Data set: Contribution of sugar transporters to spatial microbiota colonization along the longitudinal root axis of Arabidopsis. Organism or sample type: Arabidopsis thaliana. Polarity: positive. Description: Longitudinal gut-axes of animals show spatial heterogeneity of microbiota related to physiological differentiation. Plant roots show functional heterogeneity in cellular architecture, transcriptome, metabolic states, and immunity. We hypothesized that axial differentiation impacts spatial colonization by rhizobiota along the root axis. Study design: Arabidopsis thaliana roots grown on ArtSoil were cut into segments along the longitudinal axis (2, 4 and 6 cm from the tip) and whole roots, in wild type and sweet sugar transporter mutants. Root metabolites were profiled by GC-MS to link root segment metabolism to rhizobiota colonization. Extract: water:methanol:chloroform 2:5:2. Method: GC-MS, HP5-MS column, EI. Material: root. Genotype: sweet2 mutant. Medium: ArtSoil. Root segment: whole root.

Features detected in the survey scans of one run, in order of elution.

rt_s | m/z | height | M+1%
814 | 86.0 | 6.7e3 | -
814 | 167.0 | 6.4e3 | -
814 | 200.1 | 6.1e3 | -
814 | 214.1 | 6.1e3 | -
814 | 118.0 | 6.0e3 | -
814 | 98.0 | 5.9e3 | -
814 | 213.1 | 5.7e3 | -
814 | 70.0 | 5.3e3 | -
814 | 162.1 | 4.5e3 | -
814 | 90.1 | 4.0e3 | -
814 | 329.1 | 3.7e3 | -
814 | 212.1 | 3.3e3 | -
814 | 260.0 | 2.9e3 | -
814 | 330.1 | 2.5e3 | -
814 | 82.0 | 2.4e3 | -
814 | 68.0 | 2.4e3 | -
814 | 101.0 | 1.7e4 | -
814 | 344.2 | 1.4e4 | -
814 | 102.0 | 8.9e3 | -
814 | 61.0 | 7.8e3 | -
814 | 202.1 | 7.2e3 | -
814 | 85.0 | 5.6e3 | -
814 | 66.0 | 5.0e3 | -
814 | 160.0 | 4.5e3 | -
814 | 239.0 | 4.3e3 | -
814 | 87.0 | 3.8e3 | -
814 | 168.0 | 3.0e3 | -
814 | 176.0 | 2.8e3 | -
814 | 91.0 | 2.5e3 | -
814 | 226.0 | 2.3e3 | -
814 | 141.0 | 6.9e3 | -
814 | 183.1 | 6.8e3 | -
814 | 190.1 | 5.9e3 | -
814 | 187.0 | 3.8e3 | -
814 | 161.0 | 3.7e3 | -
814 | 304.1 | 3.5e3 | -
814 | 240.0 | 2.9e3 | -
814 | 159.0 | 1.2e4 | -
814 | 117.0 | 2.1e4 | -
814 | 113.0 | 2.0e4 | -
814 | 221.1 | 1.8e4 | 22
814 | 163.0 | 1.7e4 | 18
814 | 291.1 | 1.6e4 | -
814 | 189.1 | 1.6e4 | -
814 | 134.0 | 1.5e4 | -
814 | 135.0 | 9.4e3 | 13
814 | 99.0 | 7.9e3 | -
814 | 119.0 | 7.0e3 | -
814 | 81.0 | 6.2e3 | -
814 | 151.0 | 5.9e3 | -
814 | 153.0 | 5.8e3 | -
814 | 241.0 | 5.0e3 | -
814 | 201.0 | 4.1e3 | -
814 | 71.0 | 3.6e3 | -
814 | 199.0 | 3.3e3 | -
814 | 361.1 | 3.3e3 | -
814 | 125.0 | 2.6e3 | -
814 | 95.0 | 2.6e3 | -
814 | 343.1 | 2.6e3 | -
815 | 331.1 | 2.0e4 | 35
815 | 318.1 | 2.0e4 | -
815 | 345.1 | 1.9e4 | -
815 | 317.1 | 1.8e4 | -
815 | 319.1 | 1.7e4 | 31
815 | 215.1 | 1.2e4 | -
815 | 255.1 | 1.1e4 | -
815 | 177.1 | 1.0e4 | 19
815 | 271.1 | 9.9e3 | -
815 | 435.2 | 9.1e3 | -
815 | 346.1 | 7.9e3 | -
815 | 89.0 | 6.5e3 | -
815 | 175.0 | 6.3e3 | -
815 | 360.1 | 5.6e3 | -
815 | 242.1 | 5.2e3 | -
815 | 270.1 | 5.0e3 | -
815 | 436.1 | 4.8e3 | 42
815 | 111.0 | 4.4e3 | -
815 | 185.0 | 3.8e3 | -
815 | 379.1 | 3.4e3 | 30
815 | 109.0 | 3.3e3 | -
815 | 67.0 | 3.2e3 | -
815 | 405.2 | 3.0e3 | 26
815 | 97.0 | 3.0e3 | -
815 | 181.0 | 2.5e3 | -
815 | 265.0 | 2.3e3 | -
815 | 253.0 | 6.7e3 | -
815 | 254.0 | 2.6e3 | -
817 | 333.1 | 5.7e3 | 33
817 | 277.1 | 3.8e3 | -
821 | 97.0 | 2.8e3 | -
821 | 93.0 | 2.2e3 | -
821 | 317.1 | 1.2e4 | 32
821 | 201.1 | 8.2e3 | 17
821 | 152.1 | 4.8e3 | -
821 | 139.9 | 4.0e3 | -
821 | 135.0 | 3.2e3 | -
821 | 199.0 | 2.5e3 | -
821 | 150.0 | 2.3e3 | -
821 | 221.0 | 1.4e4 | 20
821 | 251.1 | 8.4e3 | -
821 | 104.0 | 3.8e3 | -
821 | 310.1 | 3.0e3 | 34
821 | 252.0 | 2.7e3 | -
821 | 220.0 | 2.7e3 | -
821 | 253.0 | 2.4e3 | -
821 | 247.1 | 6.0e3 | 27
822 | 356.1 | 3.4e3 | 39
822 | 193.0 | 3.1e3 | -
822 | 188.1 | 4.6e3 | -
822 | 172.0 | 3.8e3 | -
822 | 299.1 | 1.5e4 | 25
822 | 174.1 | 5.4e3 | -
822 | 315.0 | 2.5e3 | -
822 | 114.0 | 2.4e3 | -
823 | 314.1 | 3.3e3 | -
825 | 276.1 | 3.5e3 | -
825 | 103.0 | 1.4e4 | -
825 | 205.1 | 8.2e3 | -
825 | 307.1 | 7.6e3 | 31
825 | 305.1 | 7.5e3 | 28
825 | 189.0 | 6.4e3 | -
825 | 333.1 | 5.8e3 | 37
825 | 277.1 | 5.5e3 | -
825 | 331.1 | 2.8e3 | -
828 | 280.1 | 3.2e3 | -
828 | 309.0 | 3.0e3 | 31
828 | 118.0 | 5.0e3 | -
829 | 93.0 | 6.0e3 | -
829 | 65.0 | 4.2e3 | -
829 | 121.0 | 1.9e4 | 10
829 | 120.1 | 1.9e4 | -
829 | 91.0 | 7.4e3 | -
829 | 94.0 | 4.6e3 | -
830 | 119.0 | 3.1e3 | -
830 | 116.0 | 2.6e3 | -
831 | 128.1 | 1.4e4 | -
831 | 129.1 | 5.3e3 | -
831 | 82.0 | 2.7e3 | -
831 | 186.0 | 2.6e3 | -
831 | 346.1 | 2.4e3 | 33
831 | 244.1 | 1.6e4 | 26
831 | 258.1 | 7.9e3 | 30
831 | 172.1 | 5.0e3 | -
831 | 115.0 | 3.5e3 | -
831 | 276.0 | 2.8e3 | 32
831 | 392.2 | 7.2e3 | 35
831 | 302.1 | 4.5e3 | -
832 | 204.1 | 1.5e4 | -
832 | 155.0 | 7.4e3 | -
832 | 205.0 | 4.1e3 | -
833 | 156.0 | 6.3e3 | -
833 | 281.0 | 1.9e4 | -
833 | 295.1 | 7.3e3 | 32
833 | 267.0 | 7.1e3 | -
833 | 283.0 | 4.4e3 | 24
833 | 415.0 | 3.1e3 | 43
833 | 265.0 | 2.6e3 | 30
833 | 207.0 | 1.7e4 | 24
833 | 401.0 | 1.3e4 | 36
833 | 325.0 | 6.1e3 | 33
833 | 475.0 | 5.9e3 | 43
833 | 459.0 | 5.2e3 | 43
833 | 327.0 | 4.5e3 | 33
833 | 403.0 | 3.8e3 | 32
833 | 267.9 | 2.7e3 | -
834 | 282.0 | 7.1e3 | -
835 | 299.1 | 6.5e3 | 27
835 | 387.1 | 2.9e3 | 28
835 | 315.1 | 2.7e3 | -
835 | 305.1 | 2.3e3 | -
836 | 227.0 | 3.7e3 | 25
836 | 246.1 | 3.0e3 | -
836 | 211.0 | 2.3e3 | -
837 | 199.1 | 4.1e3 | -
837 | 193.0 | 6.0e3 | 17
837 | 370.1 | 3.3e3 | 37
838 | 174.1 | 5.0e3 | -
838 | 191.1 | 2.1e4 | 21
838 | 142.1 | 8.5e3 | -
839 | 70.0 | 2.6e3 | -
839 | 84.0 | 2.5e3 | -
839 | 157.1 | 1.4e4 | 15
839 | 256.1 | 9.3e3 | -
840 | 144.0 | 2.4e3 | -
840 | 333.1 | 1.0e4 | 31
840 | 146.1 | 4.4e3 | -
840 | 219.1 | 4.1e3 | -
840 | 111.0 | 2.6e3 | -
840 | 117.0 | 1.1e4 | -
840 | 292.1 | 7.1e3 | 29
840 | 143.0 | 7.1e3 | -
840 | 232.0 | 3.2e3 | -
840 | 99.0 | 3.0e3 | -
841 | 257.1 | 2.0e4 | 25
841 | 183.0 | 1.9e4 | -
841 | 305.1 | 1.8e4 | 33
841 | 221.1 | 1.6e4 | 23
841 | 133.0 | 1.6e4 | -
841 | 129.0 | 1.4e4 | -
841 | 131.0 | 1.1e4 | -
841 | 231.1 | 1.1e4 | -
841 | 67.0 | 7.5e3 | -
841 | 319.1 | 7.0e3 | 31
841 | 229.1 | 5.9e3 | -
841 | 185.0 | 5.8e3 | -
841 | 72.1 | 5.7e3 | -
841 | 303.1 | 5.6e3 | 33
841 | 301.1 | 5.1e3 | 31
841 | 215.0 | 4.9e3 | -
841 | 245.1 | 4.5e3 | -
841 | 189.0 | 3.9e3 | -
841 | 116.0 | 3.6e3 | -
841 | 171.0 | 3.5e3 | -
841 | 201.0 | 2.8e3 | -
841 | 169.0 | 2.4e3 | -
841 | 233.0 | 2.4e3 | -
841 | 285.0 | 7.4e3 | 20
841 | 115.0 | 5.6e3 | -
841 | 190.0 | 3.4e3 | -
841 | 163.0 | 2.9e3 | -
841 | 141.0 | 2.8e3 | -
841 | 331.1 | 2.6e3 | 35
841 | 230.0 | 2.2e3 | -
844 | 242.2 | 4.0e3 | -
845 | 160.1 | 1.1e4 | 18
845 | 145.0 | 6.7e3 | -
845 | 346.2 | 4.3e3 | -
845 | 257.1 | 2.9e3 | -
845 | 132.0 | 1.1e4 | -
845 | 129.0 | 1.0e4 | -
845 | 256.1 | 2.6e3 | -
845 | 262.1 | 2.6e3 | -
845 | 300.2 | 2.5e3 | -
845 | 201.1 | 2.7e3 | -
846 | 204.1 | 5.9e3 | -
846 | 217.1 | 2.1e4 | -
846 | 218.1 | 8.5e3 | -
846 | 219.1 | 6.4e3 | -
846 | 191.0 | 5.5e3 | -
847 | 231.1 | 3.5e3 | -
847 | 203.0 | 2.4e3 | -
847 | 118.0 | 3.7e3 | -
847 | 333.1 | 1.3e4 | 32
847 | 292.1 | 1.4e4 | 32
847 | 305.1 | 4.7e3 | -
848 | 277.1 | 2.4e3 | -
852 | 174.1 | 8.2e3 | -
852 | 84.0 | 2.4e3 | -
852 | 316.1 | 1.2e4 | 24
852 | 173.0 | 7.0e3 | -
852 | 89.0 | 5.6e3 | -
852 | 172.0 | 3.8e3 | -
852 | 200.0 | 2.3e3 | -
852 | 70.0 | 2.8e3 | -
856 | 379.1 | 3.4e3 | 36
857 | 99.0 | 2.9e3 | -
857 | 117.0 | 1.9e4 | 17
857 | 214.1 | 5.5e3 | -
857 | 230.1 | 5.0e3 | -
857 | 216.0 | 3.9e3 | -
857 | 142.0 | 3.7e3 | -
857 | 190.0 | 3.7e3 | -
857 | 132.0 | 3.4e3 | -
857 | 422.1 | 3.3e3 | 36
857 | 406.1 | 3.2e3 | 37
857 | 105.0 | 2.4e3 | -
857 | 186.0 | 2.4e3 | -
857 | 201.0 | 2.4e3 | -
857 | 206.0 | 2.2e3 | -
857 | 231.1 | 1.9e4 | -
857 | 89.0 | 1.7e4 | 12
857 | 103.0 | 1.7e4 | -
857 | 143.0 | 1.6e4 | -
857 | 131.0 | 1.1e4 | -
857 | 189.0 | 9.9e3 | -
857 | 176.0 | 9.5e3 | 22
857 | 116.0 | 9.4e3 | -
857 | 204.1 | 9.4e3 | -
857 | 191.1 | 8.7e3 | -
857 | 72.1 | 7.5e3 | -
857 | 205.1 | 7.2e3 | -
857 | 264.1 | 6.7e3 | 31
857 | 156.1 | 6.5e3 | -
857 | 258.1 | 6.2e3 | -
857 | 232.1 | 5.8e3 | -
857 | 288.1 | 5.3e3 | 33
857 | 163.0 | 5.2e3 | 17
857 | 244.1 | 5.0e3 | -
857 | 219.1 | 4.9e3 | -
857 | 228.0 | 4.6e3 | -
857 | 200.0 | 4.0e3 | -
857 | 215.1 | 3.9e3 | -
857 | 233.1 | 3.6e3 | -
857 | 102.0 | 3.5e3 | -
857 | 234.0 | 3.4e3 | -
857 | 115.0 | 3.3e3 | -
857 | 203.0 | 3.3e3 | -
857 | 229.0 | 3.2e3 | -
857 | 144.0 | 3.2e3 | -
857 | 113.0 | 3.1e3 | -
857 | 104.0 | 3.0e3 | -
857 | 110.0 | 3.0e3 | -
857 | 135.0 | 3.0e3 | -
857 | 83.0 | 3.0e3 | -
857 | 304.1 | 2.7e3 | -
857 | 347.1 | 2.7e3 | -
857 | 262.0 | 2.5e3 | -
857 | 226.0 | 2.5e3 | -
857 | 85.0 | 2.5e3 | -
857 | 378.1 | 2.3e3 | -
857 | 261.0 | 2.3e3 | -
857 | 217.1 | 2.0e4 | -
857 | 247.1 | 1.2e4 | 29
857 | 101.0 | 1.0e4 | -
857 | 172.1 | 8.4e3 | -
857 | 257.1 | 6.4e3 | -
857 | 332.1 | 4.4e3 | -
857 | 361.1 | 4.1e3 | -
857 | 272.1 | 3.7e3 | -
857 | 145.0 | 3.7e3 | -
857 | 259.0 | 3.0e3 | -
857 | 61.0 | 2.4e3 | -
857 | 169.0 | 2.4e3 | -
857 | 171.0 | 2.2e3 | -
858 | 218.1 | 7.7e3 | -
858 | 128.1 | 2.5e3 | -
858 | 362.1 | 2.3e3 | -
858 | 256.1 | 2.7e3 | -
860 | 275.1 | 2.8e3 | -
860 | 308.1 | 6.0e3 | 27
862 | 264.1 | 1.7e4 | 25
862 | 279.1 | 4.9e3 | 24
863 | 223.0 | 2.8e3 | 23
863 | 159.0 | 2.6e3 | -
863 | 221.1 | 1.9e4 | -
863 | 295.1 | 8.0e3 | 31
863 | 207.0 | 7.8e3 | -
863 | 281.0 | 7.6e3 | 28
863 | 222.0 | 5.4e3 | -
863 | 242.0 | 4.0e3 | -
863 | 175.0 | 3.9e3 | -
863 | 369.1 | 3.4e3 | 41
864 | 335.1 | 6.3e3 | 34
864 | 271.1 | 3.1e3 | -
864 | 243.1 | 4.1e3 | -
864 | 307.1 | 2.7e3 | -
865 | 345.1 | 2.8e3 | -
866 | 128.0 | 3.1e3 | -
866 | 170.0 | 2.5e3 | -
867 | 227.1 | 6.3e3 | -
867 | 84.0 | 4.6e3 | -
867 | 156.0 | 4.0e3 | -
867 | 155.0 | 3.1e3 | -
867 | 202.1 | 3.1e3 | -
868 | 241.1 | 4.2e3 | -
868 | 332.1 | 2.6e3 | -
869 | 361.2 | 1.8e4 | 33
869 | 110.0 | 1.7e4 | -
869 | 191.1 | 1.6e4 | 19
869 | 204.1 | 1.6e4 | -
869 | 218.1 | 1.1e4 | -
869 | 243.1 | 5.6e3 | -
869 | 179.1 | 5.5e3 | -
869 | 169.0 | 5.3e3 | -
869 | 319.1 | 4.2e3 | 28
869 | 203.1 | 3.4e3 | -
869 | 271.1 | 3.4e3 | -
869 | 257.0 | 2.5e3 | -
869 | 331.1 | 5.1e3 | -
869 | 345.1 | 2.5e3 | -
869 | 231.0 | 3.7e3 | -
869 | 305.1 | 2.8e3 | -
870 | 258.0 | 2.4e3 | -
870 | 316.1 | 2.0e4 | 23
870 | 245.1 | 9.5e3 | -
870 | 231.1 | 4.5e3 | -
870 | 246.1 | 4.2e3 | -
871 | 288.1 | 3.6e3 | 30
872 | 364.1 | 2.5e3 | -
872 | 307.1 | 1.8e4 | 28
872 | 277.1 | 3.8e3 | -
875 | 291.1 | 3.5e3 | -
875 | 129.1 | 2.1e4 | -
875 | 305.1 | 2.0e4 | 33
875 | 365.2 | 1.1e4 | 29
875 | 89.0 | 7.7e3 | -
875 | 345.1 | 5.1e3 | 36
875 | 301.1 | 5.0e3 | -
875 | 233.0 | 4.2e3 | -
875 | 375.1 | 4.0e3 | -
875 | 163.0 | 3.6e3 | -
875 | 222.1 | 2.7e3 | -
875 | 117.0 | 1.9e4 | -
875 | 307.1 | 1.8e4 | 29
875 | 220.1 | 1.6e4 | -
875 | 191.1 | 1.5e4 | 18
875 | 229.1 | 1.1e4 | -
875 | 221.1 | 8.9e3 | -
875 | 335.1 | 8.8e3 | 31
875 | 230.1 | 7.2e3 | -
